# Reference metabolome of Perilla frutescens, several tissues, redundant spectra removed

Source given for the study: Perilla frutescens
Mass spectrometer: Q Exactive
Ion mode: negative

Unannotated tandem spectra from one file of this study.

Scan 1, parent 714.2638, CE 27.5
strong (>30%): 61.9883

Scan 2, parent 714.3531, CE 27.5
strong (>30%): 61.9883

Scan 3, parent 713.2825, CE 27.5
strong (>30%): 315.1349 241.0981 256.1216
medium (5-30%): 239.1188 316.1379 300.1115 59.0138 61.9883
weak (<5%): 242.1015 397.1400

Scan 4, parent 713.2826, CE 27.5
strong (>30%): 315.1349 241.0981 256.1216
medium (5-30%): 239.1189 316.1379 300.1115 59.0138 397.1403 242.1015
weak (<5%): 61.9883

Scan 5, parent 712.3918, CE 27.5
strong (>30%): 61.9883

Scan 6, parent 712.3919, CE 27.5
strong (>30%): 61.9883

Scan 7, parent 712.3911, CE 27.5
strong (>30%): 61.9883
medium (5-30%): 681.2565 544.1722 293.0931 59.0138

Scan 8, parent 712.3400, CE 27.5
strong (>30%): 61.9883

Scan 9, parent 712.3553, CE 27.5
strong (>30%): 61.9883

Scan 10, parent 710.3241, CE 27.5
strong (>30%): 61.9883

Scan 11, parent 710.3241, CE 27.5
strong (>30%): 61.9883

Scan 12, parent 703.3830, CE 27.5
strong (>30%): 61.9882 277.2159 171.1026 229.7768 594.2433
